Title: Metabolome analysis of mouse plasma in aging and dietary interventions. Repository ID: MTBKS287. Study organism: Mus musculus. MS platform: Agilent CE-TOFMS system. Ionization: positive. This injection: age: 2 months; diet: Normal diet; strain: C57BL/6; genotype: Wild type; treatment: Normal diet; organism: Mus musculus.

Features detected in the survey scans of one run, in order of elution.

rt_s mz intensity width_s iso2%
2623 64.017 3.7e3 33 -
2623 182.033 3.0e3 30 -
2624 55.037 1.0e4 3 -
2624 67.162 3.5e3 8 -
2626 67.252 2.8e3 11 -
2626 68.079 2.6e3 5 -
2626 66.366 6.5e3 5 -
2626 107.073 3.7e3 7 -
2626 297.245 2.6e3 11 -
2627 457.346 2.9e3 5 -
2630 66.230 8.6e3 5 -
2631 66.277 7.1e3 7 -
2631 182.038 2.9e3 10 -
2632 107.069 3.7e3 7 -
2633 116.986 4.9e3 5 -
2634 65.818 1.2e4 5 -
2634 66.352 6.3e3 7 -
2634 116.996 5.2e3 9 -
2634 135.023 2.7e3 7 -
2636 55.037 1.0e4 9 -
2636 425.213 7.1e3 6 -
2637 65.902 1.1e4 5 -
2637 67.026 3.2e3 7 -
2637 68.071 2.7e3 8 -
2638 68.019 4.2e3 21 -
2638 183.211 2.6e3 295 -
2639 66.455 5.6e3 5 -
2640 68.997 5.6e3 47 -
2640 66.638 4.5e3 6 -
2640 297.239 2.9e3 19 -
2640 67.002 3.0e3 4 -
2641 64.016 3.5e3 5 -
2642 162.995 5.1e3 59 -
2642 165.059 4.6e3 14 -
2643 425.220 7.2e3 24 -
2643 66.427 5.6e3 6 -
2644 66.728 4.0e3 6 -
2644 107.072 3.7e3 20 -
2645 66.578 4.7e3 5 -
2645 66.803 3.9e3 7 -
2646 55.037 1.1e4 25 -
2646 68.024 4.1e3 4 -
2647 97.171 6.9e3 98 -
2648 66.024 9.2e3 7 -
2648 65.968 9.1e3 8 -
2650 66.559 5.0e3 5 -
2650 162.991 4.1e3 5 -
2650 135.027 2.6e3 7 -
2651 457.353 3.1e3 75 -
2652 66.493 5.2e3 4 -
2653 66.983 3.1e3 11 -
2654 165.063 4.6e3 20 -
2654 66.964 3.3e3 5 -
2654 164.984 2.7e3 11 -
2656 66.460 5.8e3 3 -
2656 65.996 9.0e3 10 -
2656 66.808 3.6e3 7 -
2658 67.313 2.8e3 5 -
2658 97.216 2.6e3 6 -
2659 66.212 9.6e3 5 -
2659 66.695 4.4e3 6 -
2660 425.213 6.7e3 16 -
2660 297.239 2.8e3 25 -
2661 67.209 3.1e3 4 -
2662 68.018 4.1e3 5 -
2662 66.029 9.0e3 3 -
2662 125.039 3.0e3 594 -
2663 107.073 4.1e3 32 -
2664 66.333 6.6e3 4 -
2664 182.033 3.1e3 29 -
2666 66.024 8.7e3 5 -
2666 116.996 5.0e3 10 -
2666 66.719 4.1e3 8 -
2666 134.997 6.1e3 149 -
2666 135.027 2.8e3 7 -
2667 153.035 5.8e3 5 -
2670 68.019 3.8e3 4 -
2671 377.329 3.2e3 15 -
2672 267.228 2.6e3 17 -
2673 425.220 6.6e3 12 -
2673 66.822 3.7e3 8 -
2674 151.095 4.2e3 80 -
2674 67.002 3.3e3 9 -
2674 67.384 2.6e3 9 -
2677 55.037 1.1e4 19 -
2677 66.399 6.3e3 6 -
2677 152.130 3.1e3 275 -
2678 65.986 8.9e3 5 -
2678 377.322 3.1e3 4 -
2679 425.213 6.0e3 4 -
2680 107.069 3.7e3 7 -
2680 67.026 3.3e3 6 -
2680 153.031 6.5e3 23 -
2682 425.219 6.8e3 12 -
2682 68.020 4.2e3 22 -
2682 66.851 3.5e3 7 -
2682 66.019 9.0e3 7 -
2683 66.983 3.2e3 7 -
2684 377.322 2.9e3 6 -
2685 66.160 1.3e4 5 -
